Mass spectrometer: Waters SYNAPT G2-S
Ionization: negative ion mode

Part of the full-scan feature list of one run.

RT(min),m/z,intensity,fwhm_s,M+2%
10.02,393.136,9.6e2,4,-
10.03,361.199,4.0e3,5,-
10.03,797.554,3.2e3,4,11
10.03,561.143,1.5e3,13,-
10.05,421.225,4.8e4,15,7
10.07,297.243,2.5e4,5,-
10.07,489.212,2.6e3,16,-
10.07,415.316,2.0e3,6,-
10.10,379.209,4.7e3,4,-
10.10,365.230,3.5e3,5,-
10.10,311.222,9.7e2,18,-
10.15,269.212,3.0e3,4,-
10.18,281.123,1.5e3,69,-
10.20,540.328,1.7e4,4,8
10.20,480.308,8.8e3,4,-
10.20,612.258,2.2e3,5,-
10.22,293.212,4.5e4,4,-
10.22,361.199,3.7e3,4,-
10.28,297.243,4.1e4,9,-
10.28,797.554,5.8e3,5,-
10.28,433.218,9.9e2,7,-
10.30,337.205,6.7e3,20,-
10.30,365.230,6.5e3,9,-
10.33,295.227,4.5e4,4,-
10.33,381.229,6.4e3,19,-
10.33,313.238,1.8e3,7,-
10.33,453.154,1.0e3,4,-
10.37,271.227,1.0e3,6,-
10.38,325.184,1.6e4,27,-
10.40,566.344,1.4e3,5,-
10.48,307.194,9.3e3,27,8
10.48,363.214,3.8e3,7,-
10.48,395.152,9.7e2,9,-
10.60,299.258,1.5e4,4,-
10.60,425.256,2.2e3,20,-
10.60,367.245,1.6e3,9,-
10.62,469.282,1.2e3,17,-
10.65,407.279,3.5e3,26,8
10.73,840.577,8.8e3,54,-
10.75,211.134,9.9e2,5,-
10.78,295.227,3.7e3,6,-
10.80,841.580,5.0e3,50,11
10.83,351.220,3.8e3,30,10
10.85,303.199,7.6e3,48,9
10.88,325.274,1.9e3,5,-
10.90,269.212,2.2e3,4,-
10.91,465.319,1.1e3,14,-
10.95,297.243,2.5e4,4,2
10.95,365.230,2.9e3,5,-
10.95,397.167,1.9e3,3,-
10.97,339.199,9.2e3,39,10
10.97,489.276,1.2e3,16,-
10.98,482.293,4.3e3,9,9
10.98,271.227,1.8e3,5,-
11.01,358.296,7.2e3,4,-
11.03,407.279,8.0e3,8,5
11.03,453.284,2.3e3,7,-
11.03,475.267,2.3e3,8,-
11.03,395.246,2.3e3,40,-
11.06,323.258,1.7e3,5,-
11.06,429.284,1.0e3,5,-
11.08,295.227,4.4e3,5,-
11.08,480.307,3.0e3,4,-
11.08,327.217,1.8e3,15,-
11.10,329.232,1.4e3,15,-
11.10,431.191,9.6e2,12,-
11.11,277.217,6.1e3,4,-
11.11,377.142,1.7e3,4,-
11.11,345.204,1.4e3,3,-
11.11,623.448,1.3e3,22,-
11.13,187.098,2.7e3,4,-
11.13,171.103,1.1e3,4,-
11.15,321.210,3.9e3,30,-
11.15,297.243,3.8e3,5,-
11.15,312.253,1.2e3,4,-
11.17,384.311,1.1e3,7,-
11.19,473.281,1.3e4,19,-
11.19,311.295,1.9e3,7,-
11.23,171.103,2.9e3,4,-
11.23,209.080,1.5e3,4,-
11.25,301.216,1.5e3,5,-
11.25,272.883,1.1e3,54,-
11.26,568.360,4.2e3,8,8
11.26,271.228,2.7e3,5,-
11.26,655.418,1.8e3,3,-
11.26,199.851,1.7e3,32,-
11.28,508.339,2.1e3,8,-
11.28,299.259,1.6e3,11,-
11.28,338.270,1.6e3,4,-
11.28,311.204,1.3e3,5,-
11.28,439.272,1.3e3,26,-
11.28,640.289,1.1e3,7,-
11.30,227.201,1.6e4,4,-
11.30,295.188,7.3e3,4,-
11.30,327.126,6.0e3,3,-
11.30,611.407,1.1e3,9,53
11.31,681.293,4.2e4,3,-
11.31,671.265,1.0e4,4,-
11.31,621.435,5.0e3,8,-
11.31,449.325,9.7e2,11,-
11.31,653.299,9.6e2,3,-
11.33,216.854,7.0e3,45,-
11.35,256.846,3.0e3,49,-
11.35,217.854,1.6e3,22,-
11.35,283.264,1.0e3,53,-
11.38,297.243,2.3e3,6,-
11.39,253.217,1.2e5,5,-
11.39,353.141,1.9e4,6,-
11.39,365.234,1.0e3,20,-
11.43,352.284,1.3e3,4,-
11.46,471.332,1.0e3,6,-
11.46,311.169,9.9e2,5,-
11.50,325.274,1.3e3,4,-
11.50,431.192,9.9e2,35,-
11.51,497.347,5.3e3,5,-
11.53,279.233,3.3e5,4,2
11.53,379.157,3.6e4,4,6
11.53,347.220,2.4e4,4,3
11.53,581.454,4.8e3,4,-
11.53,613.388,3.6e3,5,-
11.53,337.191,1.7e3,5,-
11.53,415.207,1.6e3,4,-
11.53,419.150,1.3e3,5,-
11.53,339.186,1.1e3,5,-
11.58,297.243,2.1e3,6,-
11.59,433.331,2.8e3,4,-
11.61,398.326,2.3e3,4,-
11.63,523.362,4.3e3,4,-
11.63,241.217,4.2e3,5,-
11.63,429.194,1.7e3,3,-
11.63,309.204,1.7e3,4,-
11.68,457.315,2.3e3,4,-
11.68,305.249,1.4e3,3,-
11.70,299.259,1.3e3,5,-
11.70,599.410,1.2e3,3,-
11.70,585.362,1.0e3,5,-
11.71,267.233,5.1e3,4,-
11.71,455.209,3.5e3,4,-
11.71,335.221,1.5e3,6,-
11.71,281.248,9.7e2,7,-
11.76,380.316,1.4e3,5,-
11.88,165.979,2.0e3,27,13
11.88,485.346,1.4e3,5,-
11.94,511.363,1.1e3,5,-
11.96,299.259,1.7e3,4,-
11.96,431.193,9.8e2,6,-
11.98,255.233,2.6e5,3,1
11.98,355.158,6.2e4,4,6
11.98,323.220,2.2e4,5,-
11.98,194.906,1.1e4,8,-
11.98,160.936,4.6e3,9,-
11.98,339.254,2.5e3,4,-
11.98,353.163,2.4e3,4,-
11.98,238.913,2.2e3,7,-
11.98,195.906,1.9e3,8,-
11.98,118.927,1.6e3,31,-
11.98,176.895,1.5e3,10,-
11.98,391.207,1.2e3,4,-
11.98,159.939,1.1e3,11,-
11.98,177.903,1.0e3,8,-
11.98,919.703,1.0e3,7,-
11.99,553.374,1.3e3,5,-
12.03,281.248,3.7e5,4,1
12.03,381.173,7.0e4,4,6
12.03,349.235,1.6e4,4,-
12.03,499.363,1.6e4,3,7
12.03,379.179,3.2e3,4,-
12.03,585.484,3.1e3,4,-
12.03,567.350,2.8e3,4,10
12.03,417.222,1.1e3,4,-
12.05,579.388,1.7e3,5,-
12.06,525.378,7.5e3,5,8
12.06,593.363,1.0e3,6,-
12.11,256.846,2.1e3,41,-
12.21,269.248,1.1e3,5,-
12.23,433.331,1.6e3,4,-
12.34,269.248,1.7e3,4,-
12.39,295.263,1.1e3,6,-
12.73,283.264,9.2e4,4,2
12.73,383.189,4.4e4,4,6
12.73,351.251,6.8e3,4,-
12.73,160.935,3.8e3,6,-
12.73,381.194,2.0e3,4,-
12.73,238.913,1.3e3,5,-
12.73,195.906,1.3e3,6,-
12.74,309.279,1.5e4,4,-
12.74,409.204,3.1e3,4,-
12.74,377.266,1.1e3,4,-
12.86,443.246,4.5e3,5,14
12.86,100.934,3.7e3,96,-
12.87,213.015,1.0e3,10,-
13.02,593.476,1.3e3,18,-
13.34,135.971,8.8e3,5,-
13.34,149.995,1.7e3,3,-
13.36,143.923,2.8e3,5,-
13.39,141.924,9.0e4,4,-
13.39,251.132,3.7e4,4,-
13.39,295.158,1.6e4,4,-
13.39,168.989,1.5e4,6,-
13.39,263.132,1.2e4,4,-
